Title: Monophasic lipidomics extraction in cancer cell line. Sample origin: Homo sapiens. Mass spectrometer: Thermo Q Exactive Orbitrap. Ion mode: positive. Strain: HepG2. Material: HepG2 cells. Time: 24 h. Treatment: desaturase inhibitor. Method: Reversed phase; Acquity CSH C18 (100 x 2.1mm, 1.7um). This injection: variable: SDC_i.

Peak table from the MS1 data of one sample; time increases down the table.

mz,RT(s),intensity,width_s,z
1136.5319,34,5.7e6,6,3
658.7153,34,5.6e6,5,-
1020.9157,34,5.6e6,5,-
729.5678,34,5.6e6,5,-
884.7994,34,5.5e6,6,-
851.7799,34,5.5e6,6,-
1143.8689,34,5.5e6,6,3
890.3032,34,5.4e6,4,-
734.6821,34,5.4e6,4,-
879.1708,34,5.4e6,4,-
759.1408,34,5.4e6,4,-
873.9186,34,5.3e6,5,-
890.1777,34,5.3e6,4,-
645.2070,34,5.2e6,5,-
868.0389,34,5.2e6,5,-
1008.9092,34,5.1e6,5,-
680.5281,34,5.1e6,7,-
768.9257,34,5.0e6,4,-
759.0301,34,5.0e6,4,-
990.0411,34,4.9e6,6,-
1188.0618,34,4.8e6,4,3
1040.2130,34,4.8e6,6,-
1077.6635,34,4.8e6,5,-
983.8954,34,4.6e6,6,-
663.0177,35,5.7e6,6,-
1184.1264,35,5.6e6,4,-
768.9800,35,5.5e6,4,-
862.5356,35,5.5e6,4,-
780.2375,35,5.5e6,5,-
705.2202,35,5.4e6,5,-
695.5478,35,5.4e6,5,-
690.5448,35,5.4e6,4,-
832.5190,35,5.4e6,6,-
640.8046,35,5.3e6,4,-
749.1349,35,5.2e6,4,-
690.4336,35,5.2e6,4,-
700.4402,35,5.2e6,7,-
734.5708,35,5.1e6,5,-
945.9194,35,5.0e6,4,-
739.5744,35,5.0e6,5,-
714.8929,35,5.0e6,5,-
879.2964,35,5.0e6,4,-
739.6855,35,4.9e6,4,-
658.5149,35,4.8e6,6,-
788.4923,35,4.8e6,5,-
989.3236,35,4.8e6,5,-
953.5907,36,5.7e6,5,-
1193.5329,36,5.3e6,5,-
774.4838,36,5.1e6,5,-
1096.6756,36,4.9e6,6,-
632.3053,36,4.7e6,6,-
549.9115,40,9.8e5,4,-
271.9654,41,4.7e6,5,-
431.9967,41,2.7e6,5,-
324.8088,41,2.6e6,4,-
242.1004,41,2.3e6,5,-
322.8117,41,2.1e6,4,-
273.9625,41,1.7e6,5,-
489.9557,41,1.6e6,4,-
445.8414,41,1.5e6,4,-
329.9241,41,1.5e6,4,-
349.1840,41,1.3e6,4,-
491.9524,41,1.0e6,4,-
298.0975,41,9.8e5,6,-
433.9932,41,9.7e5,5,-
331.9211,41,9.4e5,4,-
266.1392,41,9.2e5,5,-
393.2102,41,9.0e5,4,-
249.9835,41,8.5e5,5,-
437.2366,41,8.2e5,4,-
481.2630,41,6.5e5,4,-
248.9994,41,5.2e5,5,-
352.8983,42,4.9e6,5,-
261.1313,42,4.4e6,5,-
410.8573,42,4.1e6,4,-
342.8695,42,3.9e6,4,-
287.2448,42,3.4e6,8,1
478.8451,42,3.4e6,4,-
338.0514,42,3.0e6,4,-
305.1577,42,2.9e6,5,-
400.8284,42,2.9e6,4,-
402.8253,42,2.8e6,4,-
284.9107,42,2.5e6,5,-
265.1123,42,2.5e6,8,-
412.8542,42,2.5e6,4,-
344.8665,42,2.3e6,4,-
470.8130,42,2.2e6,4,-
480.8421,42,2.0e6,4,-
358.8436,42,2.0e6,3,-
538.8006,42,2.0e6,4,-
274.8819,42,1.8e6,4,-
428.8284,42,1.8e6,4,-
287.9394,42,1.6e6,5,-
548.8298,42,1.5e6,3,-
554.7751,42,1.5e6,3,-
614.8187,42,1.4e6,4,-
360.8407,42,1.3e6,4,-
606.7883,42,1.2e6,3,-
594.7616,42,1.1e6,4,-
674.7751,42,1.1e6,3,-
664.7458,42,1.1e6,3,-
276.8790,42,1.0e6,4,-
616.8173,42,9.7e5,3,-
654.7165,42,9.2e5,4,-
290.8559,42,8.7e5,4,-
369.2506,42,7.7e5,11,-
339.9530,42,7.7e5,4,-
316.9871,42,6.7e5,4,-
385.9739,42,5.2e5,4,-
289.9367,42,5.0e5,5,-
557.9447,42,4.0e5,4,-
362.9273,43,4.5e6,4,-
420.8861,43,4.5e6,5,-
430.9150,43,3.9e6,4,-
294.9397,43,3.7e6,4,-
442.0257,43,3.5e6,4,-
368.8725,43,3.3e6,4,-
436.8602,43,3.3e6,4,-
488.8739,43,3.1e6,4,-
504.8480,43,2.7e6,4,-
426.8313,43,2.4e6,5,-
264.0825,43,2.3e6,4,-
556.8616,43,2.1e6,4,-
498.9028,43,2.1e6,3,-
270.9784,43,2.1e6,3,-
572.8358,43,2.0e6,3,-
281.9943,43,2.0e6,4,-
562.8065,43,1.8e6,4,-
354.8952,43,1.7e6,5,-
510.0136,43,1.5e6,4,-
300.8848,43,1.5e6,4,-
248.8712,43,1.5e6,4,-
276.0018,43,1.4e6,5,-
496.8163,43,1.4e6,4,-
624.8492,43,1.4e6,4,-
422.8834,43,1.3e6,4,-
328.0152,43,1.3e6,3,-
370.8695,43,1.2e6,4,-
442.8053,43,1.2e6,3,-
396.0027,43,1.1e6,3,-
490.8708,43,1.0e6,4,-
499.9857,43,1.0e6,4,-
409.1845,43,9.7e5,5,-
447.9709,43,9.6e5,5,-
365.1582,43,8.9e5,6,-
682.8062,43,8.4e5,4,-
453.2110,43,7.6e5,5,-
290.8768,43,7.6e5,3,-
407.9407,43,7.3e5,4,-
766.7679,43,7.2e5,3,-
249.0616,43,6.9e5,3,-
578.0013,43,6.5e5,4,-
311.9841,43,6.4e5,4,-
646.7675,43,6.0e5,3,-
708.0818,43,5.9e5,5,-
333.9668,43,5.4e5,4,-
378.9013,44,3.5e6,5,-
310.9137,44,3.3e6,5,-
446.8890,44,3.1e6,4,-
390.0119,44,3.0e6,5,-
514.8769,44,2.0e6,4,-
368.0300,44,1.9e6,6,-
462.8631,44,1.9e6,3,-
394.8754,44,1.7e6,4,-
326.8878,44,1.6e6,4,-
582.8647,44,1.3e6,4,-
321.1319,44,1.3e6,6,-
452.8343,44,1.3e6,4,-
530.8510,44,1.3e6,3,-
520.8220,44,1.2e6,4,-
316.8797,44,1.1e6,4,-
300.9055,44,1.1e6,4,-
384.8466,44,1.0e6,4,-
457.9998,44,1.0e6,3,-
598.8388,44,9.0e5,3,-
297.9684,44,8.3e5,4,-
286.9524,44,7.8e5,4,-
274.0435,44,6.1e5,4,-
280.0570,44,5.9e5,4,-
452.8550,44,5.6e5,3,-
384.8670,44,5.1e5,4,-
338.8617,44,5.0e5,4,-
525.9877,44,4.5e5,3,-
349.9403,44,4.5e5,4,-
348.0449,44,4.1e5,4,-
289.1630,44,4.1e5,5,-
264.8453,44,4.1e5,4,-
260.8983,44,4.1e5,4,-
520.8427,44,3.6e5,3,-
593.9749,44,3.4e5,3,-
254.0198,44,3.1e5,4,-
278.9238,44,2.9e5,3,-
258.9001,46,2.9e6,5,-
277.1057,46,1.8e6,6,-
346.0480,46,1.7e6,6,-
248.8921,46,8.4e5,4,-
332.8537,46,4.9e5,4,-
405.9861,46,4.5e5,5,-
342.8617,46,4.3e5,4,-
264.8661,46,4.0e5,4,-
258.0747,46,3.9e5,6,-
400.8414,46,3.4e5,4,-
468.8294,46,3.0e5,3,-
291.9759,46,2.8e5,4,-
283.0199,46,2.6e5,4,-
300.8636,46,2.4e5,6,-
536.8177,46,2.4e5,3,-
311.9991,46,2.4e5,4,-
473.9740,46,2.2e5,4,-
273.1680,47,1.4e6,6,-
446.0805,47,7.9e5,6,-
274.8742,47,7.4e5,5,-
347.1840,47,5.6e5,5,-
380.0286,47,4.6e5,7,-
244.0120,47,3.8e5,4,-
349.1058,47,3.0e5,5,-
384.0040,47,2.7e5,5,-
317.1357,47,2.6e5,5,-
289.1419,48,6.8e5,6,1
246.1816,48,5.1e5,9,-
284.1378,48,3.1e5,5,-
379.1528,48,3.0e5,5,-
369.1321,48,2.9e5,6,-
331.1522,48,2.2e5,9,-
483.2000,48,1.1e6,7,1
664.1177,48,1.0e6,13,1
375.2148,48,8.4e5,18,1
444.0644,48,7.5e5,5,1
484.2778,48,2.9e5,12,-
406.1088,48,2.9e5,7,-
839.2905,48,2.5e5,4,-
260.1972,48,2.3e5,9,-
469.1843,48,2.1e5,8,-
317.1155,49,3.6e6,24,1
467.2049,49,4.1e6,6,1
425.1369,49,7.6e5,8,1
301.1988,49,2.3e5,7,-
499.1942,49,2.1e5,7,-
449.1937,49,2.1e5,7,-
451.2097,51,2.2e6,6,1
432.0622,51,1.4e6,7,1
414.0919,51,1.2e6,10,1
465.1886,51,3.2e5,7,1
802.2043,51,3.0e5,7,-
453.1891,51,9.4e5,6,1
803.1989,51,4.8e5,7,1
822.1728,51,4.6e5,5,-
359.2405,51,4.4e5,10,-
453.1214,51,2.8e5,8,1
412.0952,52,3.6e6,10,1
525.1544,52,3.3e5,9,-
413.2535,52,2.1e5,9,-
393.1135,52,1.9e6,9,-
801.2010,52,7.2e5,7,-
390.1397,52,2.3e5,9,-
541.1283,52,2.5e6,6,1
479.1683,52,3.7e5,3,1
429.2402,52,3.2e5,24,-
428.0936,52,2.8e5,8,-
319.1136,52,2.7e5,24,1
481.2216,53,1.9e5,9,-
492.2372,54,2.1e6,9,-
505.2493,54,1.9e6,9,1
494.2341,54,6.8e5,9,-
333.1100,54,3.0e5,7,1
394.1173,54,2.1e5,9,-
824.3194,55,3.0e5,4,1
507.2466,55,6.1e5,9,-
493.2302,56,2.4e6,9,-
463.2021,56,2.8e5,9,-
434.1502,56,9.3e5,7,1
742.1856,56,1.9e5,3,1
414.2856,57,8.0e5,8,-
267.1230,57,5.2e5,8,1
448.1660,57,3.5e5,5,-
341.1963,57,2.3e5,8,1
397.2590,57,2.0e5,8,1
436.7962,57,2.0e5,20,-
412.3278,57,2.1e5,8,-
381.2521,57,1.9e5,5,-
420.8225,57,1.9e5,26,-
353.0791,58,4.2e6,8,1
503.1725,58,5.8e5,5,1
323.1856,58,2.1e5,9,-
419.2412,59,4.5e5,8,1
550.7485,59,2.4e5,29,-
790.6659,59,2.3e5,24,-
337.1052,60,2.0e6,8,1
344.2802,60,9.1e5,7,1
315.1233,60,6.4e5,8,1
343.2961,60,4.6e5,7,1
332.1498,60,9.2e5,8,1
670.7072,60,2.5e5,26,-
272.2589,60,2.0e5,7,-
470.3701,61,3.5e5,9,1
288.2903,63,7.9e5,8,1
534.7741,63,4.7e5,35,-
250.0940,63,2.6e5,19,-
356.3642,63,2.4e5,10,1
285.0950,63,2.2e5,10,1
399.1454,64,5.3e6,18,1
367.2389,64,4.3e5,8,1
774.6920,64,2.7e5,30,-
430.7889,64,2.5e5,34,-
370.2961,65,5.9e5,8,1
271.0753,66,3.1e5,37,1
267.2565,66,2.3e5,221,-
353.2098,66,2.1e5,8,1
654.7331,67,3.9e5,33,-
253.2408,67,2.7e5,222,-
528.4123,67,2.9e5,10,-
304.3005,68,1.6e6,9,1
259.0257,68,3.1e5,10,-
414.8146,70,7.0e5,50,-
294.8553,70,3.6e5,51,-
272.2591,70,2.9e5,7,1
254.2487,71,3.3e5,7,1
758.7180,71,2.1e5,44,-
632.7483,72,4.5e5,59,-
638.7588,72,3.6e5,50,-
381.1107,73,7.3e5,8,1
466.3538,73,6.8e5,9,1
518.7998,73,5.2e5,58,-
343.1547,73,4.2e5,8,1
360.1813,73,3.9e5,8,1
768.6773,73,2.4e5,54,-
430.2596,74,2.7e5,8,-
365.1367,74,8.7e5,8,1
371.3274,76,4.6e5,7,1
280.2638,76,3.3e5,8,-
298.2746,76,2.7e5,9,1
369.3481,77,1.9e5,8,1
372.3114,78,3.5e6,8,1
752.7053,78,2.8e5,61,-
334.2956,78,2.3e5,8,1
468.3094,78,3.3e6,7,1
278.8814,78,7.5e5,98,-
274.2745,78,4.3e5,169,1
398.8404,79,1.1e6,97,-
708.4905,80,3.6e5,9,1
267.1724,80,2.0e5,7,1
285.0946,81,4.3e5,12,1
496.8176,81,3.0e5,51,-
752.5168,81,2.3e5,10,-
426.2618,81,2.2e5,7,1
301.1413,82,2.1e6,338,1
268.2642,82,2.5e5,8,1
664.4642,83,5.2e5,9,1
620.4380,83,6.1e5,9,1
495.3284,84,1.1e6,12,-
568.3410,84,7.6e5,8,1
576.4118,84,6.7e5,9,1
399.2511,85,2.3e5,9,1
850.6808,85,2.1e5,111,-
494.3251,85,4.2e6,12,-
532.3855,85,6.6e5,9,1
398.3271,85,6.3e5,9,1
452.3138,86,2.6e5,8,1
526.2940,86,4.1e5,9,1
648.7175,86,2.4e5,75,-
488.3593,87,6.2e5,9,1
452.2781,87,4.3e5,9,1
544.3410,88,5.5e5,10,1
258.2796,88,3.5e5,9,1
417.3370,88,2.0e5,9,1
444.3328,89,6.3e5,8,1
400.3063,90,2.5e5,8,1
616.7762,90,5.3e5,104,-
497.2940,90,2.9e5,8,-
498.2831,91,2.2e5,8,1
502.2938,92,5.6e5,11,1
253.1049,92,5.0e5,8,1
386.3270,92,2.1e5,9,1
520.3407,93,1.4e6,14,1
482.3251,93,1.0e6,8,1
318.3006,93,8.4e5,8,1
528.7544,93,3.3e5,93,-
416.3527,94,2.2e5,8,-
332.3315,95,5.8e5,9,-
570.3565,95,5.2e5,8,1
581.3097,95,2.3e5,9,1
810.5586,97,2.3e5,10,1
311.1795,97,3.7e5,17,1
766.5322,97,3.3e5,10,1
478.2938,97,2.8e5,11,1
339.2897,97,2.1e5,9,1
300.2900,98,4.7e6,8,1
560.3803,99,2.1e5,10,1
466.3298,99,9.5e5,8,1
722.5061,99,3.9e5,10,1
516.3540,99,2.2e5,10,-
508.3406,101,5.8e5,10,1
678.4798,102,4.1e5,10,-
491.3617,102,3.3e5,8,1
634.4536,103,3.6e5,9,1
315.1752,104,2.1e5,9,1
590.4273,105,3.6e5,9,1
730.7185,105,2.5e5,302,-
546.3558,107,7.3e5,17,1
546.4006,107,2.7e5,10,1
